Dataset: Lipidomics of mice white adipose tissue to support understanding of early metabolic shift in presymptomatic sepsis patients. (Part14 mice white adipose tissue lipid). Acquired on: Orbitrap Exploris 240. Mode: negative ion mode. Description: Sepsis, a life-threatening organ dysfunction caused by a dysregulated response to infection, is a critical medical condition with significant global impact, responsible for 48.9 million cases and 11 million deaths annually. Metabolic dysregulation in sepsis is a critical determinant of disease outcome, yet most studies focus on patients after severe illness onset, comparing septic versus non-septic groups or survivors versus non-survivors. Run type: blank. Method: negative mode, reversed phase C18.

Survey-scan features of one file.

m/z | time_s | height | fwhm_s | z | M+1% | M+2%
442.894 | 35 | 1.3e5 | 3 | - | - | -
394.891 | 35 | 1.1e5 | 5 | - | - | -
374.906 | 35 | 1.0e5 | 3 | - | - | -
646.856 | 35 | 1.0e5 | 3 | - | - | -
604.871 | 35 | 8.5e4 | 2 | - | - | -
780.826 | 35 | 7.9e4 | 5 | - | - | -
326.903 | 35 | 7.4e4 | 5 | - | - | -
536.884 | 35 | 7.1e4 | 3 | - | - | -
333.938 | 35 | 6.6e4 | 3 | - | - | -
776.813 | 35 | 6.5e4 | 3 | - | - | -
371.901 | 35 | 6.1e4 | 6 | - | - | -
848.812 | 35 | 6.1e4 | 4 | - | - | -
708.827 | 35 | 5.9e4 | 3 | - | - | -
572.852 | 35 | 5.7e4 | 4 | - | - | -
666.841 | 35 | 5.7e4 | 4 | - | - | -
446.906 | 35 | 3.1e5 | 5 | - | - | -
294.953 | 35 | 1.1e5 | 5 | - | - | -
217.033 | 35 | 9.0e4 | 2 | - | - | -
598.853 | 35 | 8.4e4 | 4 | - | - | -
279.011 | 35 | 7.5e4 | 3 | - | - | -
231.946 | 35 | 6.9e4 | 3 | - | - | -
254.917 | 35 | 6.4e4 | 4 | - | - | -
402.885 | 35 | 6.2e4 | 5 | - | - | -
566.903 | 35 | 5.8e4 | 3 | - | - | -
430.928 | 35 | 5.7e4 | 4 | - | - | -
397.889 | 36 | 1.4e5 | 5 | - | - | -
226.966 | 36 | 1.3e5 | 6 | 1 | 17 | -
644.851 | 36 | 1.2e5 | 5 | - | - | -
712.838 | 36 | 1.1e5 | 5 | - | - | -
329.901 | 36 | 7.6e4 | 5 | - | - | -
576.864 | 37 | 1.7e5 | 6 | 1 | 12 | -
282.989 | 37 | 1.7e5 | 3 | - | - | -
508.876 | 37 | 1.5e5 | 9 | - | - | -
225.008 | 37 | 9.3e4 | 4 | - | - | -
222.985 | 37 | 7.1e4 | 9 | - | - | -
447.134 | 37 | 6.6e4 | 3 | - | - | -
706.821 | 37 | 6.1e4 | 9 | - | - | -
311.002 | 39 | 1.3e5 | 3 | 1 | 16 | -
329.927 | 39 | 1.1e5 | 4 | - | - | -
387.000 | 39 | 6.0e4 | 3 | - | - | -
201.113 | 39 | 5.8e4 | 5 | - | - | -
281.010 | 39 | 4.1e5 | 3 | - | - | -
357.007 | 39 | 2.5e5 | 3 | 1 | 14 | -
299.935 | 39 | 1.6e5 | 3 | - | - | -
375.932 | 39 | 1.1e5 | 3 | 1 | 17 | -
289.906 | 39 | 7.6e4 | 3 | - | - | -
309.963 | 39 | 6.7e4 | 3 | - | - | -
242.176 | 39 | 6.7e4 | 3 | - | - | -
301.931 | 39 | 6.6e4 | 3 | - | - | -
215.129 | 40 | 6.5e4 | 3 | - | - | -
365.903 | 40 | 6.1e4 | 4 | - | - | -
385.021 | 42 | 3.1e5 | 4 | 1 | 26 | 14
229.144 | 42 | 6.2e4 | 3 | - | - | -
479.944 | 42 | 5.9e4 | 5 | - | - | -
403.946 | 43 | 2.4e5 | 4 | 1 | 28 | 64
413.974 | 43 | 1.5e5 | 4 | 1 | 40 | -
297.047 | 43 | 1.4e5 | 5 | 1 | 24 | 14
431.027 | 43 | 1.1e5 | 3 | - | - | -
449.951 | 43 | 7.7e4 | 5 | - | - | -
243.160 | 44 | 6.2e4 | 3 | - | - | -
363.924 | 45 | 7.2e5 | 3 | 1 | 23 | 66
381.986 | 45 | 1.1e5 | 3 | - | - | -
323.884 | 45 | 9.8e4 | 13 | - | - | -
423.936 | 45 | 9.7e4 | 3 | - | - | -
399.036 | 45 | 7.5e4 | 3 | - | - | -
203.082 | 45 | 6.9e4 | 7 | - | - | -
355.028 | 45 | 2.7e6 | 4 | 1 | 20 | 9
373.953 | 45 | 2.3e6 | 4 | 1 | 23 | 41
383.982 | 45 | 1.3e6 | 4 | 1 | 25 | -
371.957 | 45 | 1.6e5 | 3 | - | - | -
367.918 | 45 | 1.1e5 | 3 | - | - | -
433.964 | 45 | 7.8e4 | 3 | - | - | -
377.947 | 45 | 7.8e4 | 4 | - | - | -
328.956 | 45 | 7.1e4 | 3 | - | - | -
396.959 | 45 | 7.0e4 | 3 | - | - | -
265.148 | 47 | 1.3e5 | 4 | - | - | -
438.098 | 47 | 1.1e5 | 3 | - | - | -
293.176 | 47 | 2.4e6 | 3 | 1 | 19 | 2
236.105 | 47 | 7.0e5 | 3 | 1 | 13 | -
418.040 | 47 | 4.5e5 | 3 | 1 | 16 | 54
221.155 | 47 | 3.5e5 | 3 | 1 | 16 | -
428.069 | 47 | 2.0e5 | 3 | - | - | -
409.145 | 47 | 2.0e5 | 3 | 1 | 21 | -
361.163 | 47 | 9.3e4 | 3 | - | - | -
423.133 | 47 | 7.9e4 | 3 | - | - | -
456.014 | 47 | 6.8e4 | 3 | - | - | -
454.017 | 47 | 6.1e4 | 3 | - | - | -
430.066 | 47 | 5.9e4 | 3 | - | - | -
228.960 | 48 | 1.0e5 | 144 | - | - | -
371.066 | 48 | 1.0e5 | 5 | 1 | 35 | -
505.045 | 49 | 6.6e4 | 3 | - | - | -
477.964 | 49 | 2.9e5 | 5 | 1 | 29 | 43
401.034 | 49 | 2.9e5 | 3 | 1 | 23 | -
459.040 | 49 | 2.4e5 | 5 | 1 | 35 | 23
487.993 | 49 | 1.9e5 | 5 | 1 | 38 | 20
409.929 | 49 | 6.7e4 | 4 | - | - | -
210.950 | 51 | 7.1e5 | 165 | - | - | -
461.000 | 51 | 9.8e4 | 4 | - | - | -
309.174 | 51 | 6.7e4 | 4 | - | - | -
299.002 | 52 | 2.2e5 | 335 | - | - | -
447.972 | 53 | 2.0e6 | 3 | 1 | 27 | 47
429.047 | 53 | 2.0e6 | 3 | 1 | 27 | 16
458.001 | 53 | 1.1e6 | 3 | 1 | 29 | 13
437.943 | 53 | 6.2e5 | 4 | 1 | 28 | 81
441.937 | 53 | 1.5e5 | 3 | 1 | 23 | -
451.966 | 53 | 1.0e5 | 4 | - | - | -
497.954 | 53 | 7.4e4 | 3 | - | - | -
456.005 | 53 | 6.5e4 | 3 | - | - | -
445.976 | 53 | 1.2e5 | 4 | - | - | -
470.978 | 53 | 7.2e4 | 4 | - | - | -
305.917 | 53 | 5.8e4 | 107 | - | - | -
341.049 | 54 | 3.0e5 | 505 | - | - | -
208.977 | 54 | 6.0e4 | 116 | - | - | -
632.817 | 55 | 6.6e4 | 110 | - | - | -
502.859 | 56 | 1.5e5 | 147 | - | - | -
553.981 | 56 | 8.2e4 | 8 | - | - | -
256.955 | 57 | 6.0e5 | 158 | - | - | -
233.155 | 59 | 1.9e5 | 4 | 1 | 13 | -
551.983 | 59 | 1.8e5 | 7 | 1 | 38 | -
562.012 | 59 | 1.3e5 | 5 | 1 | 49 | 33
533.059 | 59 | 1.3e5 | 7 | 1 | 41 | 31
437.943 | 61 | 1.8e5 | 3 | 1 | 34 | -
430.048 | 61 | 1.1e5 | 4 | - | - | -
515.956 | 64 | 1.8e5 | 4 | 1 | 27 | -
201.071 | 64 | 6.4e4 | 9 | - | - | -
534.968 | 64 | 5.9e4 | 3 | - | - | -
503.066 | 65 | 1.9e6 | 4 | 1 | 34 | 20
521.991 | 65 | 1.8e6 | 4 | 1 | 38 | 52
511.962 | 65 | 8.1e5 | 4 | 1 | 39 | 84
532.019 | 65 | 7.6e5 | 4 | 1 | 39 | 26
434.872 | 65 | 1.8e5 | 144 | - | - | -
507.938 | 65 | 1.1e5 | 5 | - | - | -
489.014 | 65 | 1.1e5 | 4 | 1 | 35 | -
519.995 | 65 | 1.0e5 | 4 | 1 | 53 | -
571.973 | 65 | 8.9e4 | 3 | - | - | -
530.024 | 65 | 7.1e4 | 3 | - | - | -
322.887 | 65 | 7.0e4 | 48 | - | - | -
509.936 | 65 | 5.9e4 | 4 | - | - | -
421.841 | 65 | 5.8e4 | 60 | - | - | -
700.804 | 65 | 6.5e4 | 76 | - | - | -
203.074 | 65 | 6.4e4 | 11 | - | - | -
304.914 | 66 | 7.6e5 | 751 | - | - | -
271.007 | 66 | 6.2e4 | 124 | - | - | -
418.894 | 66 | 6.1e4 | 48 | - | - | -
551.799 | 72 | 5.8e4 | 27 | - | - | -
310.870 | 72 | 7.4e4 | 102 | - | - | -
580.015 | 72 | 6.7e4 | 4 | - | - | -
607.077 | 73 | 1.1e5 | 5 | 1 | 50 | 38
626.002 | 73 | 1.0e5 | 5 | 1 | 55 | 81
636.031 | 74 | 8.9e4 | 5 | 1 | 57 | 36
369.207 | 76 | 5.8e4 | 4 | - | - | -
310.858 | 80 | 5.7e4 | 135 | - | - | -
571.929 | 83 | 6.3e4 | 3 | - | - | -
581.958 | 84 | 1.2e5 | 4 | 1 | 28 | 57
563.033 | 84 | 1.1e5 | 4 | 1 | 39 | 26
573.390 | 84 | 1.8e6 | 5 | 1 | 29 | 6
572.384 | 84 | 1.4e5 | 4 | - | - | -
641.377 | 84 | 9.9e4 | 5 | 1 | 34 | -
203.082 | 84 | 5.9e4 | 13 | - | - | -
577.085 | 85 | 1.6e6 | 4 | 1 | 44 | 28
596.009 | 85 | 1.1e6 | 5 | 1 | 45 | 64
585.981 | 85 | 8.0e5 | 5 | 1 | 47 | 83
606.038 | 85 | 5.3e5 | 3 | 1 | 42 | 28
589.975 | 85 | 2.7e5 | 3 | 1 | 35 | 20
234.761 | 85 | 1.9e5 | 146 | - | - | -
621.957 | 85 | 1.1e5 | 3 | 1 | 46 | 99
703.347 | 85 | 1.0e5 | 5 | - | - | -
645.992 | 85 | 7.1e4 | 3 | 1 | 57 | -
313.054 | 85 | 6.0e4 | 108 | - | - | -
663.996 | 85 | 6.0e4 | 3 | - | - | -
206.973 | 86 | 2.7e6 | 240 | - | - | -
254.957 | 86 | 8.5e4 | 147 | - | - | -
594.014 | 86 | 6.4e4 | 5 | - | - | -
204.974 | 87 | 1.9e5 | 169 | - | - | -
221.025 | 88 | 3.5e5 | 288 | - | - | -
485.338 | 88 | 3.6e5 | 5 | 1 | 33 | -
207.976 | 89 | 1.5e5 | 161 | - | - | -
346.018 | 92 | 9.0e4 | 186 | - | - | -
681.296 | 94 | 1.3e5 | 4 | 1 | 43 | -
274.960 | 94 | 5.7e4 | 76 | - | - | -
219.175 | 99 | 2.4e5 | 5 | 1 | 18 | -
232.764 | 109 | 2.7e5 | 147 | - | - | -
680.057 | 120 | 2.4e5 | 5 | 1 | 47 | 29
697.974 | 120 | 1.0e5 | 5 | - | - | -
651.104 | 120 | 9.5e5 | 5 | 1 | 54 | 35
670.028 | 120 | 6.4e5 | 5 | 1 | 47 | 67
660.000 | 120 | 6.0e5 | 5 | 1 | 53 | 105
663.994 | 120 | 2.2e5 | 5 | 1 | 47 | 24
236.759 | 120 | 8.7e4 | 142 | - | - | -
696.977 | 120 | 5.9e4 | 3 | - | - | -
720.011 | 120 | 5.8e4 | 5 | 1 | 50 | 51
699.971 | 120 | 5.8e4 | 4 | - | - | -
695.976 | 121 | 7.1e4 | 5 | - | - | -
454.134 | 123 | 7.2e4 | 5 | - | - | -
320.886 | 127 | 1.5e5 | 155 | - | - | -
490.111 | 130 | 2.3e5 | 4 | 1 | 25 | -
454.134 | 130 | 2.9e5 | 4 | 1 | 28 | 70
492.108 | 130 | 2.7e5 | 5 | 1 | 27 | -
230.766 | 136 | 1.6e5 | 145 | - | - | -
253.773 | 138 | 6.4e4 | 51 | - | - | -
